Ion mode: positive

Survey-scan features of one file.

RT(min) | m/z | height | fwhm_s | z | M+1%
3.93 | 662.078 | 2.1e1 | 5 | - | -
3.93 | 448.104 | 1.6e1 | 3 | - | -
3.93 | 669.080 | 1.5e1 | 5 | - | -
3.94 | 635.148 | 2.4e1 | 3 | - | -
3.97 | 112.019 | 1.6e1 | 6 | - | -
3.97 | 236.946 | 9.1e0 | 5 | - | -
3.98 | 158.007 | 2.4e1 | 17 | - | -
3.99 | 582.170 | 3.0e1 | 4 | - | -
3.99 | 139.989 | 1.0e1 | 6 | - | -
4.00 | 130.009 | 1.1e1 | 5 | - | -
4.00 | 114.972 | 9.1e0 | 4 | - | -
4.03 | 209.157 | 2.5e1 | 3 | - | -
4.03 | 110.022 | 1.0e1 | 4 | - | -
4.03 | 141.962 | 3.0e1 | 10 | - | -
4.04 | 652.812 | 4.8e1 | 3 | 2 | 49
4.04 | 145.932 | 9.1e0 | 4 | - | -
4.05 | 433.117 | 3.8e1 | 4 | - | -
4.05 | 272.119 | 1.4e1 | 3 | - | -
4.07 | 956.141 | 3.3e1 | 2 | - | -
4.07 | 664.093 | 1.5e1 | 4 | - | -
4.08 | 677.140 | 4.2e1 | 3 | - | -
4.08 | 436.021 | 3.7e1 | 2 | - | -
4.09 | 293.073 | 3.4e1 | 3 | - | -
4.09 | 733.062 | 2.6e1 | 3 | - | -
4.09 | 115.970 | 1.4e1 | 2 | - | -
4.12 | 151.044 | 3.6e1 | 4 | - | -
4.12 | 322.180 | 1.8e1 | 3 | - | -
4.13 | 481.105 | 2.3e1 | 4 | - | -
4.13 | 548.030 | 1.9e1 | 2 | - | -
4.13 | 130.013 | 1.3e1 | 6 | - | -
4.15 | 773.205 | 3.4e1 | 3 | - | -
4.16 | 1184.237 | 2.6e1 | 3 | - | -
4.16 | 310.039 | 2.3e1 | 3 | - | -
4.16 | 115.967 | 1.0e1 | 4 | - | -
4.17 | 664.072 | 4.1e1 | 4 | - | -
4.17 | 330.557 | 3.3e1 | 3 | - | -
4.17 | 591.615 | 2.4e1 | 3 | - | -
4.17 | 665.085 | 2.2e1 | 4 | - | -
4.17 | 303.149 | 1.5e1 | 3 | - | -
4.19 | 181.054 | 4.8e1 | 3 | - | -
4.19 | 102.018 | 1.3e1 | 8 | - | -
4.19 | 112.018 | 1.2e1 | 2 | - | -
4.20 | 159.106 | 2.6e1 | 3 | - | -
4.21 | 141.965 | 3.3e1 | 15 | - | -
4.22 | 757.221 | 2.6e1 | 4 | - | -
4.23 | 611.166 | 3.8e1 | 5 | - | -
4.23 | 145.934 | 1.1e1 | 5 | - | -
4.24 | 655.197 | 1.5e1 | 2 | - | -
4.24 | 610.275 | 3.2e1 | 4 | - | -
4.24 | 111.987 | 1.7e1 | 2 | - | -
4.25 | 115.969 | 1.0e1 | 6 | - | -
4.26 | 237.195 | 3.6e1 | 2 | - | -
4.28 | 529.052 | 3.8e1 | 4 | - | -
4.28 | 738.076 | 2.0e1 | 3 | - | -
4.30 | 594.156 | 3.2e1 | 4 | - | -
4.30 | 945.159 | 1.9e1 | 4 | 2 | 122
4.30 | 540.590 | 9.1e0 | 3 | - | -
4.31 | 111.987 | 1.8e1 | 4 | - | -
4.31 | 648.583 | 1.8e1 | 4 | - | -
4.31 | 112.958 | 1.1e1 | 2 | - | -
4.34 | 666.215 | 1.0e1 | 5 | - | -
4.34 | 102.014 | 9.1e0 | 3 | - | -
4.35 | 611.181 | 1.7e1 | 7 | - | -
4.35 | 593.155 | 1.6e1 | 4 | - | -
4.35 | 169.977 | 1.0e1 | 4 | - | -
4.36 | 114.975 | 1.1e1 | 5 | - | -
4.37 | 130.973 | 5.1e1 | 4 | - | -
4.37 | 111.021 | 3.6e1 | 9 | - | -
4.37 | 130.012 | 1.1e1 | 11 | - | -
4.37 | 145.934 | 1.0e1 | 4 | - | -
4.38 | 112.019 | 1.4e1 | 10 | - | -
4.40 | 771.222 | 3.6e1 | 5 | - | -
4.41 | 840.134 | 2.3e1 | 4 | - | -
4.41 | 1382.393 | 1.3e1 | 4 | - | -
4.41 | 1273.295 | 1.9e1 | 4 | - | -
4.41 | 341.048 | 9.1e0 | 4 | - | -
4.42 | 1411.404 | 3.4e1 | 3 | - | -
4.42 | 653.128 | 1.7e1 | 4 | - | -
4.42 | 676.107 | 1.6e1 | 3 | - | -
4.42 | 652.132 | 1.5e1 | 3 | - | -
4.42 | 802.190 | 1.2e1 | 3 | - | -
4.42 | 991.680 | 1.0e1 | 2 | - | -
4.43 | 1249.352 | 3.4e1 | 3 | - | -
4.43 | 819.210 | 2.8e1 | 3 | - | -
4.43 | 768.093 | 1.8e1 | 5 | - | -
4.43 | 678.593 | 1.2e1 | 4 | - | -
4.44 | 649.148 | 2.2e1 | 2 | - | -
4.45 | 219.113 | 2.7e1 | 6 | - | -
4.45 | 580.185 | 1.8e1 | 4 | - | -
4.45 | 112.016 | 1.1e1 | 3 | - | -
4.45 | 100.510 | 1.1e1 | 10 | - | -
4.46 | 804.098 | 1.4e1 | 4 | - | -
4.47 | 155.037 | 9.1e0 | 5 | - | -
4.48 | 249.122 | 9.3e0 | 3 | - | -
4.48 | 112.962 | 9.1e0 | 7 | - | -
4.49 | 611.167 | 2.0e1 | 13 | - | -
4.49 | 736.749 | 1.6e1 | 4 | - | -
4.49 | 737.419 | 1.5e1 | 5 | - | -
4.51 | 771.228 | 3.7e1 | 4 | - | -
4.51 | 536.242 | 2.0e1 | 6 | - | -
4.51 | 169.984 | 1.0e1 | 9 | - | -
4.51 | 339.082 | 9.1e0 | 3 | - | -
4.52 | 130.017 | 9.6e0 | 4 | - | -
4.52 | 111.023 | 3.3e1 | 10 | - | -
4.52 | 141.960 | 2.8e1 | 6 | - | -
4.52 | 737.087 | 2.0e1 | 3 | - | -
4.52 | 110.021 | 1.6e1 | 4 | - | -
4.52 | 102.018 | 1.2e1 | 3 | - | -
4.52 | 565.181 | 1.2e1 | 3 | - | -
4.53 | 715.140 | 3.5e1 | 3 | - | -
4.53 | 597.187 | 2.0e1 | 7 | - | -
4.53 | 611.162 | 1.2e1 | 5 | - | -
4.54 | 579.184 | 3.9e1 | 4 | - | -
4.54 | 156.974 | 1.0e1 | 3 | - | -
4.56 | 279.176 | 3.1e1 | 3 | - | -
4.56 | 415.108 | 2.1e1 | 3 | - | -
4.57 | 130.010 | 1.1e1 | 2 | - | -
4.58 | 609.185 | 2.8e1 | 4 | - | -
4.58 | 115.969 | 1.6e1 | 4 | - | -
4.58 | 110.019 | 1.5e1 | 7 | - | -
4.59 | 787.223 | 4.7e1 | 4 | - | -
4.60 | 461.770 | 9.1e0 | 3 | - | -
4.61 | 611.169 | 1.2e1 | 3 | - | -
4.62 | 171.996 | 1.1e1 | 6 | - | -
4.63 | 370.250 | 3.8e1 | 5 | - | -
4.63 | 163.134 | 2.9e1 | 4 | - | -
4.63 | 112.961 | 1.4e1 | 5 | - | -
4.63 | 145.934 | 1.4e1 | 2 | - | -
4.63 | 102.016 | 1.3e1 | 6 | - | -
4.65 | 137.063 | 2.6e1 | 3 | - | -
4.65 | 526.089 | 1.0e1 | 3 | - | -
4.66 | 593.159 | 4.5e1 | 3 | 1 | 34
4.66 | 543.203 | 3.8e1 | 4 | - | -
4.66 | 114.974 | 1.3e1 | 3 | - | -
4.67 | 521.211 | 3.5e1 | 5 | - | -
4.68 | 787.210 | 4.8e1 | 4 | - | -
4.69 | 165.061 | 3.1e1 | 3 | - | -
4.69 | 313.148 | 2.9e1 | 2 | - | -
4.73 | 115.965 | 1.3e1 | 5 | - | -
4.73 | 578.175 | 1.2e1 | 7 | - | -
4.74 | 186.963 | 4.0e1 | 14 | - | -
4.74 | 154.999 | 1.1e1 | 4 | - | -
4.75 | 655.195 | 3.8e1 | 3 | - | -
4.77 | 145.937 | 1.8e1 | 4 | - | -
4.77 | 102.017 | 1.3e1 | 5 | - | -
4.78 | 321.066 | 4.1e1 | 4 | - | -
4.78 | 158.009 | 2.8e1 | 3 | - | -
4.79 | 577.162 | 3.4e1 | 16 | - | -
4.82 | 110.021 | 1.6e1 | 9 | - | -
4.82 | 225.080 | 9.1e0 | 5 | - | -
4.84 | 165.055 | 2.7e1 | 3 | - | -
4.85 | 758.361 | 1.8e1 | 2 | - | -
4.85 | 855.154 | 4.1e1 | 4 | - | -
4.85 | 854.134 | 3.9e1 | 3 | - | -
4.85 | 763.194 | 1.8e1 | 3 | - | -
4.85 | 816.205 | 1.1e1 | 3 | - | -
4.86 | 1511.422 | 2.1e1 | 3 | - | -
4.86 | 783.685 | 1.2e1 | 3 | 2 | 125
4.87 | 795.141 | 4.3e1 | 4 | - | -
4.87 | 1541.430 | 3.2e1 | 3 | - | -
4.87 | 783.168 | 2.8e1 | 4 | 1 | 55
4.87 | 771.656 | 1.9e1 | 4 | - | -
4.87 | 145.933 | 9.1e0 | 3 | - | -
4.88 | 798.173 | 3.9e1 | 3 | - | -
4.88 | 1595.343 | 3.8e1 | 4 | - | -
4.88 | 770.220 | 3.4e1 | 4 | - | -
4.88 | 785.193 | 2.7e1 | 3 | - | -
4.88 | 1564.347 | 2.6e1 | 3 | 1 | 104
4.88 | 1263.345 | 1.8e1 | 3 | - | -
4.88 | 829.146 | 1.0e1 | 5 | - | -
4.89 | 774.650 | 3.2e1 | 4 | - | -
4.89 | 824.643 | 1.7e1 | 2 | - | -
4.89 | 1597.385 | 1.2e1 | 4 | - | -
4.89 | 799.685 | 1.1e1 | 3 | - | -
4.90 | 413.574 | 1.7e1 | 3 | - | -
4.90 | 130.011 | 1.4e1 | 7 | - | -
4.91 | 385.134 | 3.3e1 | 3 | - | -
4.92 | 102.019 | 1.3e1 | 5 | - | -
4.94 | 112.960 | 1.7e1 | 12 | - | -
4.96 | 207.074 | 2.9e1 | 3 | - | -
4.97 | 567.182 | 5.1e1 | 3 | 1 | 34
4.97 | 595.184 | 3.6e1 | 5 | - | -
4.97 | 355.124 | 2.8e1 | 4 | - | -
4.98 | 331.157 | 1.1e1 | 3 | - | -
4.99 | 158.008 | 2.7e1 | 10 | - | -
5.00 | 595.171 | 3.6e1 | 6 | - | -
5.00 | 111.990 | 2.1e1 | 3 | - | -
5.01 | 102.017 | 1.4e1 | 4 | - | -
5.01 | 171.998 | 1.0e1 | 4 | - | -
5.02 | 209.161 | 2.2e1 | 4 | - | -
5.04 | 115.970 | 1.3e1 | 10 | - | -
5.05 | 569.323 | 2.3e1 | 3 | - | -
5.05 | 638.188 | 1.7e1 | 4 | - | -
5.07 | 596.174 | 9.1e0 | 3 | - | -
5.07 | 596.281 | 1.9e1 | 6 | - | -
5.07 | 112.964 | 1.2e1 | 8 | - | -
5.09 | 509.134 | 3.9e1 | 4 | - | -
5.09 | 158.005 | 2.8e1 | 13 | - | -
5.09 | 130.013 | 1.6e1 | 5 | - | -
5.11 | 159.970 | 1.4e1 | 3 | - | -
5.11 | 100.508 | 1.2e1 | 9 | - | -
5.12 | 186.961 | 3.7e1 | 16 | - | -
5.12 | 110.020 | 1.5e1 | 22 | - | -
5.13 | 351.075 | 2.0e1 | 5 | - | -
5.14 | 787.215 | 2.4e1 | 3 | - | -
5.14 | 803.242 | 1.7e1 | 3 | - | -
5.14 | 552.256 | 1.4e1 | 4 | - | -
5.15 | 112.016 | 2.9e1 | 7 | - | -
5.15 | 130.016 | 1.3e1 | 6 | - | -
5.16 | 158.008 | 2.5e1 | 14 | - | -
5.16 | 102.014 | 1.0e1 | 9 | - | -
5.17 | 802.231 | 3.2e1 | 4 | - | -
5.18 | 130.012 | 1.3e1 | 5 | - | -
5.18 | 639.195 | 2.9e1 | 3 | - | -
5.19 | 111.023 | 4.3e1 | 9 | - | -
5.20 | 186.964 | 3.7e1 | 8 | - | -
5.22 | 186.957 | 4.0e1 | 5 | - | -
5.22 | 357.141 | 2.6e1 | 2 | - | -
5.23 | 169.981 | 1.6e1 | 2 | - | -
5.23 | 156.976 | 1.5e1 | 5 | - | -
5.23 | 351.088 | 1.0e1 | 3 | - | -
5.23 | 145.932 | 9.9e0 | 4 | - | -
5.24 | 191.148 | 1.0e1 | 3 | - | -
5.25 | 452.016 | 1.0e1 | 5 | - | -
5.26 | 111.989 | 1.9e1 | 9 | - | -
5.28 | 149.050 | 1.8e1 | 2 | - | -
5.29 | 1038.683 | 1.5e1 | 2 | 1 | 67
5.29 | 1007.254 | 1.3e1 | 3 | - | -
5.29 | 631.108 | 1.2e1 | 2 | - | -
5.29 | 330.075 | 1.0e1 | 4 | - | -
5.30 | 128.954 | 4.7e1 | 8 | - | -
5.30 | 1531.321 | 3.5e1 | 2 | - | -
5.30 | 590.091 | 2.6e1 | 2 | - | -
5.30 | 509.139 | 1.0e1 | 6 | - | -
5.31 | 757.212 | 3.0e1 | 4 | - | -
5.31 | 494.736 | 2.5e1 | 4 | - | -
5.31 | 593.068 | 1.9e1 | 4 | - | -
5.31 | 1530.294 | 1.8e1 | 4 | - | -
5.31 | 110.023 | 1.4e1 | 4 | - | -
5.32 | 955.257 | 3.6e1 | 3 | - | -
5.32 | 633.089 | 2.9e1 | 4 | - | -
5.32 | 523.255 | 1.1e1 | 3 | - | -
5.34 | 110.019 | 1.6e1 | 8 | - | -
5.34 | 114.967 | 1.1e1 | 11 | - | -
5.34 | 861.183 | 1.0e1 | 3 | - | -
5.35 | 133.105 | 3.1e1 | 4 | - | -
5.35 | 141.960 | 2.6e1 | 4 | - | -
5.36 | 191.146 | 4.6e1 | 2 | - | -
5.36 | 112.963 | 1.1e1 | 4 | - | -
5.36 | 595.179 | 9.1e0 | 4 | - | -
5.39 | 115.970 | 1.8e1 | 8 | - | -
5.39 | 169.982 | 1.8e1 | 3 | - | -
5.40 | 139.996 | 1.1e1 | 4 | - | -
5.43 | 520.230 | 1.5e1 | 6 | - | -
5.43 | 110.021 | 1.4e1 | 8 | - | -
5.43 | 145.932 | 1.2e1 | 7 | - | -
5.44 | 111.984 | 1.6e1 | 2 | - | -
5.46 | 158.010 | 2.5e1 | 10 | - | -
5.46 | 159.070 | 1.1e1 | 5 | - | -
5.47 | 719.225 | 4.9e1 | 3 | 1 | 31
5.47 | 491.126 | 3.7e1 | 4 | - | -
5.47 | 114.975 | 1.4e1 | 12 | - | -
5.49 | 112.964 | 1.4e1 | 4 | - | -
5.50 | 171.997 | 1.5e1 | 6 | - | -
5.50 | 128.953 | 4.2e1 | 6 | - | -
5.50 | 100.509 | 1.3e1 | 4 | - | -
5.50 | 655.164 | 1.1e1 | 3 | - | -
5.50 | 772.220 | 1.0e1 | 4 | - | -
5.53 | 745.200 | 4.2e1 | 5 | - | -
5.53 | 331.087 | 3.5e1 | 4 | - | -
5.53 | 154.990 | 1.3e1 | 4 | - | -
5.54 | 771.217 | 2.6e1 | 5 | - | -
5.54 | 111.987 | 2.5e1 | 5 | - | -
5.55 | 671.200 | 2.5e1 | 4 | 1 | 40
5.56 | 158.006 | 2.5e1 | 6 | - | -
5.56 | 110.021 | 1.9e1 | 2 | - | -
5.57 | 102.017 | 1.3e1 | 6 | - | -
5.58 | 595.316 | 1.1e1 | 3 | - | -
5.59 | 117.934 | 9.5e0 | 3 | - | -
5.61 | 115.965 | 1.5e1 | 7 | - | -
5.61 | 115.970 | 1.3e1 | 6 | - | -
5.62 | 111.985 | 2.5e1 | 4 | - | -
5.62 | 143.962 | 1.0e1 | 7 | - | -
5.64 | 493.150 | 2.9e1 | 4 | - | -
5.64 | 491.117 | 1.6e1 | 4 | - | -
5.66 | 719.233 | 4.6e1 | 4 | - | -
5.67 | 149.962 | 1.0e1 | 4 | - | -
5.67 | 143.968 | 1.0e1 | 4 | - | -
5.68 | 771.249 | 1.4e1 | 3 | - | -
5.68 | 241.889 | 9.1e0 | 5 | - | -
5.70 | 567.179 | 2.4e1 | 3 | - | -
5.72 | 579.148 | 2.6e1 | 4 | - | -
5.72 | 112.961 | 1.1e1 | 5 | - | -
5.74 | 186.962 | 4.5e1 | 27 | - | -
5.76 | 130.012 | 1.8e1 | 8 | - | -
5.78 | 213.152 | 2.9e1 | 4 | - | -
5.78 | 169.981 | 1.3e1 | 3 | - | -
5.78 | 331.090 | 2.2e1 | 7 | - | -
5.79 | 156.970 | 1.5e1 | 4 | - | -
5.80 | 115.967 | 1.7e1 | 11 | - | -
5.81 | 579.139 | 5.0e1 | 3 | - | -
5.81 | 172.002 | 1.2e1 | 3 | - | -
5.82 | 186.959 | 4.5e1 | 4 | - | -
5.85 | 139.985 | 9.9e0 | 5 | - | -
5.86 | 145.932 | 1.6e1 | 5 | - | -
5.87 | 141.964 | 4.0e1 | 40 | - | -
5.89 | 237.964 | 4.4e1 | 4 | - | -
5.90 | 139.041 | 3.3e1 | 5 | - | -
5.91 | 121.034 | 1.7e1 | 4 | - | -
5.91 | 329.982 | 1.5e1 | 3 | - | -
5.92 | 130.014 | 1.4e1 | 4 | - | -
5.92 | 100.509 | 1.4e1 | 14 | - | -
5.92 | 111.523 | 1.2e1 | 5 | - | -
5.93 | 139.987 | 1.3e1 | 3 | - | -
5.93 | 527.155 | 1.0e1 | 4 | - | -
5.94 | 689.208 | 1.0e1 | 7 | - | -
5.94 | 358.150 | 2.6e1 | 4 | - | -
5.94 | 154.995 | 1.5e1 | 6 | - | -
5.95 | 186.962 | 3.8e1 | 7 | - | -
5.97 | 110.020 | 2.1e1 | 24 | - | -
5.97 | 102.017 | 1.0e1 | 5 | - | -
5.98 | 141.963 | 4.1e1 | 19 | - | -
5.98 | 114.972 | 1.3e1 | 5 | - | -
6.00 | 139.992 | 1.0e1 | 4 | - | -
6.00 | 211.138 | 1.4e1 | 3 | - | -
6.01 | 115.970 | 1.4e1 | 5 | - | -
6.01 | 100.512 | 1.2e1 | 6 | - | -
6.02 | 130.013 | 1.9e1 | 6 | - | -
6.02 | 156.971 | 1.4e1 | 4 | - | -
6.05 | 469.128 | 1.7e1 | 4 | - | -
6.05 | 149.953 | 9.1e0 | 4 | - | -
6.05 | 631.169 | 1.5e1 | 5 | - | -
6.05 | 100.506 | 9.1e0 | 4 | - | -
6.06 | 699.201 | 4.4e1 | 4 | 1 | 56
6.06 | 353.099 | 1.2e1 | 5 | - | -
6.08 | 659.205 | 3.5e1 | 4 | - | -
6.08 | 775.212 | 1.7e1 | 4 | - | -
6.08 | 102.015 | 1.4e1 | 4 | - | -
6.09 | 159.969 | 2.0e1 | 5 | - | -
6.10 | 689.219 | 3.1e1 | 5 | - | -
6.10 | 331.089 | 1.3e1 | 5 | - | -
6.11 | 115.966 | 1.5e1 | 9 | - | -
6.12 | 689.219 | 3.1e1 | 5 | - | -
6.12 | 115.969 | 2.1e1 | 17 | - | -
6.13 | 690.213 | 1.6e1 | 4 | - | -
6.15 | 139.024 | 1.1e1 | 7 | - | -
6.17 | 111.989 | 1.8e1 | 5 | - | -
6.17 | 117.939 | 1.3e1 | 4 | - | -
6.18 | 159.972 | 1.5e1 | 4 | - | -
6.18 | 102.017 | 1.4e1 | 5 | - | -
6.19 | 114.970 | 9.1e0 | 5 | - | -
6.20 | 236.941 | 9.1e0 | 4 | - | -
6.22 | 158.006 | 3.2e1 | 17 | - | -
6.23 | 158.009 | 2.4e1 | 6 | - | -
6.25 | 139.991 | 1.3e1 | 5 | - | -
6.26 | 342.319 | 1.3e1 | 4 | - | -
6.26 | 115.081 | 1.0e1 | 4 | - | -
6.26 | 643.166 | 9.1e0 | 4 | - | -
6.27 | 111.520 | 1.0e1 | 3 | - | -
6.30 | 161.139 | 1.2e1 | 4 | - | -
6.31 | 431.135 | 1.9e1 | 5 | - | -
6.32 | 111.986 | 2.9e1 | 24 | - | -
6.32 | 179.149 | 2.1e1 | 6 | - | -
6.35 | 236.945 | 1.0e1 | 5 | - | -
6.37 | 102.016 | 1.5e1 | 9 | - | -
6.41 | 145.934 | 1.3e1 | 10 | - | -
6.42 | 155.000 | 1.3e1 | 4 | - | -
6.43 | 130.014 | 1.2e1 | 8 | - | -
6.43 | 102.019 | 1.6e1 | 5 | - | -
6.43 | 169.980 | 1.4e1 | 8 | - | -
6.43 | 111.520 | 1.0e1 | 7 | - | -
6.45 | 156.974 | 1.2e1 | 5 | - | -
6.46 | 159.966 | 1.2e1 | 8 | - | -
6.48 | 419.108 | 1.7e1 | 5 | - | -
6.48 | 115.965 | 1.5e1 | 6 | - | -
6.49 | 166.094 | 9.1e0 | 3 | - | -
6.50 | 130.010 | 1.3e1 | 3 | - | -
6.51 | 158.010 | 2.7e1 | 4 | - | -
6.51 | 139.988 | 1.6e1 | 9 | - | -
6.53 | 112.959 | 1.0e1 | 4 | - | -
6.54 | 171.999 | 1.5e1 | 8 | - | -
6.56 | 100.511 | 1.3e1 | 9 | - | -
6.58 | 115.967 | 1.8e1 | 5 | - | -
6.60 | 549.324 | 1.5e1 | 6 | - | -
6.60 | 139.992 | 1.2e1 | 4 | - | -
6.62 | 169.980 | 1.6e1 | 3 | - | -
6.62 | 126.961 | 1.1e1 | 3 | - | -
6.62 | 800.307 | 1.0e1 | 4 | - | -
6.64 | 169.984 | 1.9e1 | 7 | - | -
6.64 | 159.970 | 1.4e1 | 11 | - | -
6.64 | 145.935 | 1.4e1 | 6 | - | -
6.65 | 115.969 | 2.0e1 | 5 | - | -
6.65 | 114.973 | 1.4e1 | 4 | - | -
6.65 | 117.937 | 1.2e1 | 8 | - | -
6.65 | 129.957 | 9.1e0 | 5 | - | -
6.68 | 182.983 | 1.4e1 | 5 | - | -
6.68 | 102.012 | 9.1e0 | 4 | - | -
6.69 | 156.975 | 1.9e1 | 3 | - | -
6.70 | 112.018 | 3.2e1 | 64 | - | -
6.70 | 100.513 | 1.1e1 | 5 | - | -
